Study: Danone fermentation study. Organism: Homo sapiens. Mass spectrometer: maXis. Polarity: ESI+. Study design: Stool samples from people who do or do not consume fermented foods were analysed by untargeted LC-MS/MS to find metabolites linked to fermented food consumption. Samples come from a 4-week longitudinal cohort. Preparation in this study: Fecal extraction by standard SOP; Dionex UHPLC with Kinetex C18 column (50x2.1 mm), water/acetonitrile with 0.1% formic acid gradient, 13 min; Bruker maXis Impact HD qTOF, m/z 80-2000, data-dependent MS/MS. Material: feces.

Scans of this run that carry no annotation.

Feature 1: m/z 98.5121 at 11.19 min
S (over 50%):
87.004, 96.010
M (15 to 50%):
90.948, 97.011
W (up to 15%):
77.999, 86.930, 88.002, 89.964, 92.950, 95.989

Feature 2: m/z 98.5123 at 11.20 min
S (over 50%):
87.005, 96.010
W (up to 15%):
86.007, 86.888, 88.002, 88.951, 89.004, 90.948, 93.001, 93.961, 97.009

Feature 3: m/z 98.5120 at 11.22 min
S (over 50%):
87.005, 96.009
M (15 to 50%):
97.011
W (up to 15%):
74.952, 77.997, 80.978, 86.965, 88.007, 90.948, 95.012

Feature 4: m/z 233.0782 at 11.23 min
S (over 50%):
233.075
M (15 to 50%):
170.916, 193.929, 211.939
W (up to 15%):
77.040, 105.032, 106.970, 133.975, 149.952, 158.930, 164.983, 188.926, 205.870, 205.940, 206.931, 210.939, 218.079, 227.900

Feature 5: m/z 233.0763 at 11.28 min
S (over 50%):
233.079
M (15 to 50%):
211.942
W (up to 15%):
113.963, 152.900, 168.922, 169.921, 174.901, 177.984, 183.173, 188.927, 191.068, 206.939, 209.062, 209.950, 211.908, 215.015, 215.944, 230.944

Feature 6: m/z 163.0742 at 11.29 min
S (over 50%):
163.074
M (15 to 50%):
105.032, 113.961, 117.984, 131.976
W (up to 15%):
79.953, 97.969, 111.948, 125.982, 133.975, 135.941, 144.991, 145.006, 148.975, 160.074

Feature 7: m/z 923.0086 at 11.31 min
S (over 50%):
789.990, 923.017
M (15 to 50%):
321.931, 565.962, 677.979, 790.997
W (up to 15%):
243.941, 245.942, 247.932, 319.927, 433.949, 451.955, 453.955, 543.965, 545.954, 566.955, 657.965, 677.879

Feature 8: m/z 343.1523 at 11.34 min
S (over 50%):
163.073
M (15 to 50%):
105.034, 164.076
W (up to 15%):
98.983, 192.851, 201.026, 272.870, 273.057, 280.889, 287.857, 295.365, 299.922, 300.852, 300.885, 313.186, 314.894, 318.903, 341.256

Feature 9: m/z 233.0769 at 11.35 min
S (over 50%):
233.077
M (15 to 50%):
210.932
W (up to 15%):
83.086, 105.031, 113.963, 120.964, 131.973, 149.950, 168.922, 169.948, 186.933, 188.925, 190.965, 193.933, 208.933, 221.069, 222.932, 226.963

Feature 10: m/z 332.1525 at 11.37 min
S (over 50%):
149.060
W (up to 15%):
105.035, 150.065, 290.003

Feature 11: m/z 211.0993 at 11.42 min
S (over 50%):
149.060
M (15 to 50%):
105.035
W (up to 15%):
92.060, 125.985, 130.087, 147.129, 150.062, 170.914, 181.944, 186.959, 188.923, 191.937, 193.930, 202.162, 205.925, 206.933, 208.932, 211.099

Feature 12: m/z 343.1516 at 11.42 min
S (over 50%):
163.074
M (15 to 50%):
105.037
W (up to 15%):
106.038, 164.076, 165.079, 197.951, 210.852, 269.934, 275.088, 290.871, 295.196, 296.889, 314.876, 317.099, 319.993, 334.367, 336.895, 340.882

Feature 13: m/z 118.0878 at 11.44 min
S (over 50%):
118.086
W (up to 15%):
76.932, 94.943, 106.004, 106.023

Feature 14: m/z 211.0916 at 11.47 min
S (over 50%):
149.060
M (15 to 50%):
105.035
W (up to 15%):
97.991, 107.083, 109.061, 125.985, 130.086, 133.101, 150.064, 159.964, 170.838, 170.910, 175.147, 188.985, 193.927, 201.932, 204.985, 211.093

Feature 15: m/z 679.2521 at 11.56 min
S (over 50%):
365.137
M (15 to 50%):
337.107, 366.140
W (up to 15%):
83.017, 338.105, 349.271, 364.065, 366.065, 414.733, 452.759, 465.091, 497.107, 503.828, 584.247, 588.809, 603.612, 639.162, 642.990

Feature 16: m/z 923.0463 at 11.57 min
S (over 50%):
677.976, 789.987
M (15 to 50%):
245.937, 247.932, 321.932, 453.945, 565.962
W (up to 15%):
153.978, 250.908, 259.939, 299.927, 319.934, 411.949, 451.956, 454.937, 545.960, 678.957, 790.994

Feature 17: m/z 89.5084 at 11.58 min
S (over 50%):
87.005
W (up to 15%):
76.516, 77.992, 86.501, 87.078, 87.509

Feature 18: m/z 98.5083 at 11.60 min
S (over 50%):
87.005, 96.008
M (15 to 50%):
95.012
W (up to 15%):
90.949

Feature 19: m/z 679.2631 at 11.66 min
S (over 50%):
365.141
M (15 to 50%):
337.103, 366.140
W (up to 15%):
204.972, 215.022, 306.806, 337.933, 338.995, 365.024, 386.809, 418.740, 467.074, 567.435, 569.231, 586.879, 610.008, 638.916, 658.642

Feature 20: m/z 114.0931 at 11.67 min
S (over 50%):
90.947, 114.091
M (15 to 50%):
100.942, 108.958
W (up to 15%):
111.011, 111.856

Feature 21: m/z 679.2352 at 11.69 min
S (over 50%):
365.136
M (15 to 50%):
337.108, 338.104, 366.143
W (up to 15%):
250.728, 261.110, 306.836, 336.750, 359.247, 367.138, 497.182, 545.670, 551.880, 580.823, 591.801, 605.781, 614.206, 649.606

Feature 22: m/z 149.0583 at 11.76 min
S (over 50%):
149.060
M (15 to 50%):
105.034
W (up to 15%):
84.962, 90.902, 104.007, 121.964, 123.966, 126.035, 129.982, 131.007, 132.001, 134.090, 135.102, 144.984, 147.059

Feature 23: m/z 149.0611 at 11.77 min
S (over 50%):
149.060
W (up to 15%):
85.946, 105.034, 113.962, 125.980, 126.977, 131.974, 132.003, 135.025

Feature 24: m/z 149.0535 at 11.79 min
S (over 50%):
105.035
M (15 to 50%):
99.001
W (up to 15%):
88.012, 106.034, 106.076, 113.962, 116.965, 121.970, 132.005, 135.110, 140.023

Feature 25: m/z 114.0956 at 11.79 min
S (over 50%):
90.948, 114.092
M (15 to 50%):
100.943, 108.958
W (up to 15%):
79.055, 110.959

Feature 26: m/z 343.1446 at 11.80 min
S (over 50%):
163.076
M (15 to 50%):
105.033
W (up to 15%):
149.063, 164.078, 283.019, 284.033, 309.001, 327.395

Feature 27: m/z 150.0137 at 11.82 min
S (over 50%):
105.035, 126.975, 135.104
M (15 to 50%):
77.038, 81.035, 106.037, 122.015, 136.108
W (up to 15%):
120.078, 126.994, 136.989

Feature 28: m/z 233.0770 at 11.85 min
S (over 50%):
233.080
M (15 to 50%):
105.033, 211.941
W (up to 15%):
130.911, 147.984, 150.983, 163.024, 170.917, 185.985, 192.979, 196.918, 209.954, 215.018, 216.027, 217.103, 221.078, 229.964, 231.262

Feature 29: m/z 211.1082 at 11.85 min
S (over 50%):
149.060
M (15 to 50%):
105.033, 130.090
W (up to 15%):
95.049, 125.986, 147.941, 152.896, 171.950, 175.916, 188.923, 193.921, 194.927, 197.010

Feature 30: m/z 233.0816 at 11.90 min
S (over 50%):
105.032, 179.005, 181.119, 208.950, 211.908, 211.940, 212.989, 215.019
M (15 to 50%):
188.926, 211.029

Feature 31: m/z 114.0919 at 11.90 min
S (over 50%):
90.947, 100.944, 108.960, 114.093

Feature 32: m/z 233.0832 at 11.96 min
S (over 50%):
197.008, 209.068
M (15 to 50%):
105.031, 113.904, 123.970, 162.972, 164.964, 180.907, 188.921, 192.977, 203.964, 207.014, 208.995, 212.846, 214.964, 215.018, 217.097, 218.075

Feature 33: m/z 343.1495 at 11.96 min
S (over 50%):
163.075
M (15 to 50%):
105.034
W (up to 15%):
95.042, 106.034, 163.040, 164.080, 201.994, 258.851, 263.870, 280.874, 283.023, 286.894, 290.887, 294.922, 301.036, 312.059, 331.858, 334.893

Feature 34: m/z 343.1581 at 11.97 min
S (over 50%):
163.075
M (15 to 50%):
105.034
W (up to 15%):
104.014, 106.039, 109.102, 122.989, 130.087, 164.080, 239.004, 270.042, 272.169, 292.901, 296.884, 303.376, 321.911, 330.389

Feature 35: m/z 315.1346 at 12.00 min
S (over 50%):
149.060
W (up to 15%):
105.032, 150.062

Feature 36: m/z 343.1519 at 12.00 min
S (over 50%):
163.076
M (15 to 50%):
105.034
W (up to 15%):
96.048, 111.078, 164.078, 227.052, 247.077, 284.034, 302.961, 303.356, 314.008, 314.988, 315.890, 318.885, 336.866, 341.256, 341.359

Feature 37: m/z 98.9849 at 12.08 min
S (over 50%):
98.985
M (15 to 50%):
87.003, 96.010

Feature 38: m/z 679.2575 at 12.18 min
S (over 50%):
365.138
M (15 to 50%):
337.104, 338.106, 366.138
W (up to 15%):
233.032, 326.904, 329.907, 337.071, 363.179, 386.006, 450.803, 478.832, 478.880, 484.761, 540.763, 574.086, 584.836, 654.629

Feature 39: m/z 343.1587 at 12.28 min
S (over 50%):
105.033, 163.074
M (15 to 50%):
164.079
W (up to 15%):
106.036, 109.106, 117.072, 149.066, 163.044, 195.962, 210.018, 241.052, 244.916, 244.947, 265.152, 282.922, 300.163, 300.882

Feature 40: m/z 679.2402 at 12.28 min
S (over 50%):
365.137
M (15 to 50%):
337.107, 366.142
W (up to 15%):
285.069, 338.068, 338.104, 339.095, 363.796, 365.023, 365.086, 366.108, 423.805, 432.747, 451.023, 499.873, 549.406, 580.259, 586.969

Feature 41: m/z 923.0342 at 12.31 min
S (over 50%):
789.990
M (15 to 50%):
247.933, 321.931, 433.946, 545.963, 565.964, 677.976
W (up to 15%):
229.925, 245.934, 319.937, 339.941, 451.957, 453.947, 563.972, 655.990, 657.987, 678.974, 790.993

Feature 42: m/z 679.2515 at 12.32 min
S (over 50%):
337.106, 365.136
W (up to 15%):
163.072, 215.016, 248.981, 298.879, 337.018, 337.072, 362.854, 366.131, 387.363, 398.878, 497.128, 547.040, 547.760, 549.500, 552.776, 557.374

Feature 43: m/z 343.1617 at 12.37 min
S (over 50%):
163.075
M (15 to 50%):
105.034, 164.079
W (up to 15%):
150.983, 203.106, 207.052, 251.915, 260.054, 268.923, 286.936, 298.108, 310.791, 314.154, 316.075, 324.854, 341.265

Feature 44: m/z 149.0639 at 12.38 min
S (over 50%):
149.060
M (15 to 50%):
105.034
W (up to 15%):
77.038, 84.958, 88.077, 99.004, 106.967, 130.005, 144.985

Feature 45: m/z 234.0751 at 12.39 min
S (over 50%):
105.033, 211.938
M (15 to 50%):
146.976, 169.042, 174.972, 181.950, 186.935, 186.964, 192.982, 193.933, 201.931, 204.954, 212.048, 217.107, 219.984, 227.956

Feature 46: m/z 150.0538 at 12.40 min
S (over 50%):
105.034
M (15 to 50%):
106.038
W (up to 15%):
120.082, 122.014, 126.976, 128.020, 132.006, 132.964, 134.133, 135.076, 135.100, 136.110

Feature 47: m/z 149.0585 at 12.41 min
S (over 50%):
149.061
M (15 to 50%):
105.034
W (up to 15%):
95.048, 112.030, 118.920, 120.086, 122.095, 130.003, 130.051, 135.102, 139.036, 144.985

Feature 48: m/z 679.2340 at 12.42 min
S (over 50%):
365.138
M (15 to 50%):
337.106
W (up to 15%):
329.251, 337.058, 338.114, 346.768, 350.780, 364.807, 366.135, 385.088, 415.301, 420.814, 435.886, 466.410, 489.379, 588.592, 592.858, 657.834

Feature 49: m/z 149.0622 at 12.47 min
S (over 50%):
149.060
W (up to 15%):
81.032, 105.034, 115.056, 120.994, 127.017, 134.094

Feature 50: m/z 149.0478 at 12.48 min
S (over 50%):
105.033
M (15 to 50%):
77.040
W (up to 15%):
79.024, 95.047, 104.917, 106.922, 121.949, 122.024, 134.096, 135.103, 144.963

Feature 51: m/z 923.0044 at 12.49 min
S (over 50%):
789.988, 923.013
M (15 to 50%):
247.935, 565.960, 677.979
W (up to 15%):
319.922, 321.927, 433.942, 453.947, 474.935, 543.961, 566.953, 657.970, 675.993, 678.982, 790.985, 791.024, 921.394

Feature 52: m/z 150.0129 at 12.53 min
S (over 50%):
105.034, 135.105
M (15 to 50%):
81.035, 106.037, 117.054, 126.996, 131.966, 133.001, 143.036, 146.020, 148.038

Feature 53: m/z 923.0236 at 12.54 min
S (over 50%):
789.992, 923.016
M (15 to 50%):
247.935, 677.974, 790.994
W (up to 15%):
245.934, 246.921, 250.912, 319.930, 321.926, 433.939, 433.965, 451.946, 453.946, 545.948, 565.957, 566.973, 678.966

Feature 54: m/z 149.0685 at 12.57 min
S (over 50%):
105.033
M (15 to 50%):
84.961, 122.021, 130.006, 132.003, 134.096
W (up to 15%):
123.080

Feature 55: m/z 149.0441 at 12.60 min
S (over 50%):
105.033
W (up to 15%):
105.010, 126.994, 130.005, 131.973

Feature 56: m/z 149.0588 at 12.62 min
S (over 50%):
149.060
M (15 to 50%):
105.034
W (up to 15%):
126.975, 130.009, 131.927, 137.057

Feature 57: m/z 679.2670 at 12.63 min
S (over 50%):
337.106, 365.133
M (15 to 50%):
338.110, 366.138
W (up to 15%):
83.020, 279.810, 338.070, 341.825, 365.876, 437.781, 438.855, 468.803, 514.794, 518.871, 520.645, 551.213, 556.738, 602.704

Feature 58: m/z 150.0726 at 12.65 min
S (over 50%):
105.033
M (15 to 50%):
135.105
W (up to 15%):
77.036, 99.006, 107.038, 118.032, 121.967, 127.001, 132.001, 135.079, 146.032

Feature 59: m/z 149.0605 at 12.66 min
S (over 50%):
149.060
W (up to 15%):
77.039, 84.965, 86.997, 105.034, 132.004, 135.106, 140.157

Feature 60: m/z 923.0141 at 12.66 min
S (over 50%):
789.994, 923.014
M (15 to 50%):
321.933, 565.964, 677.977
W (up to 15%):
229.925, 238.952, 246.917, 247.933, 431.949, 433.943, 451.951, 453.948, 545.960, 563.969, 655.963, 657.970, 678.972

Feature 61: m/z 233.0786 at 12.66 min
S (over 50%):
233.076
M (15 to 50%):
105.033
W (up to 15%):
151.107, 164.930, 171.144, 177.086, 186.980, 197.015, 209.989, 230.880

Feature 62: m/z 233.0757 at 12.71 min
S (over 50%):
105.033, 215.022
M (15 to 50%):
161.986, 178.998, 181.015, 202.014, 209.033, 216.017, 221.945, 226.901

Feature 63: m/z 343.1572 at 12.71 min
S (over 50%):
163.075
M (15 to 50%):
105.034, 164.079
W (up to 15%):
95.050, 111.082, 145.059, 149.061, 201.030, 204.995, 216.983, 233.069, 284.877, 294.932, 316.892, 317.382, 327.960, 340.884, 341.268

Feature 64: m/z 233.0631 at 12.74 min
S (over 50%):
179.004, 209.066, 215.020
M (15 to 50%):
105.028, 193.030, 208.946, 215.000

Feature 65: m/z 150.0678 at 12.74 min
S (over 50%):
105.036
M (15 to 50%):
103.053, 106.036, 132.007, 134.102
W (up to 15%):
124.075, 135.104, 135.938

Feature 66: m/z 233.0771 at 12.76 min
S (over 50%):
233.078
M (15 to 50%):
105.032
W (up to 15%):
95.052, 179.879, 181.007, 183.082, 188.925, 197.015, 205.014, 209.066, 210.129, 211.935, 215.037, 218.074, 228.940

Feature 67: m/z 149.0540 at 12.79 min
S (over 50%):
105.034
M (15 to 50%):
135.105
W (up to 15%):
106.029, 138.022

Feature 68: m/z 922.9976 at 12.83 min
S (over 50%):
923.011
M (15 to 50%):
247.934, 565.964, 677.972, 789.989
W (up to 15%):
175.987, 246.922, 299.921, 319.931, 321.929, 341.943, 431.945, 433.940, 453.954, 543.954, 563.975, 678.979, 790.990

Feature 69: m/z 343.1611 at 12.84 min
S (over 50%):
163.074
M (15 to 50%):
105.033
W (up to 15%):
106.038, 132.107, 135.115, 142.964, 164.085, 213.041, 228.075, 233.915, 240.010, 247.238, 258.901, 262.929, 263.967, 272.869, 283.026, 306.012

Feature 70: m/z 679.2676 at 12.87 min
S (over 50%):
337.106, 365.138
M (15 to 50%):
338.101
W (up to 15%):
149.057, 185.030, 230.930, 331.875, 336.147, 339.101, 360.048, 365.087, 366.138, 367.139, 382.843, 385.748, 601.836, 607.314, 662.867

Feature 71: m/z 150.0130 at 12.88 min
S (over 50%):
105.035
M (15 to 50%):
134.093, 135.107, 136.032, 140.950, 150.015
W (up to 15%):
135.013

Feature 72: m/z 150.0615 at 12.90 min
S (over 50%):
105.034, 150.063
M (15 to 50%):
131.916, 135.103, 139.059
W (up to 15%):
122.018, 132.002, 134.097

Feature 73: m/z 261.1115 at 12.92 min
S (over 50%):
261.111
W (up to 15%):
101.041, 105.032, 123.118, 124.042, 182.997, 196.922, 221.169, 225.106, 238.926, 254.985, 256.939

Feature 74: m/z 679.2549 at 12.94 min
S (over 50%):
365.136
M (15 to 50%):
337.105, 366.138
W (up to 15%):
322.796, 337.054, 338.105, 339.110, 365.063, 386.792, 450.232, 478.277, 487.954, 507.965, 574.588, 590.897, 633.444
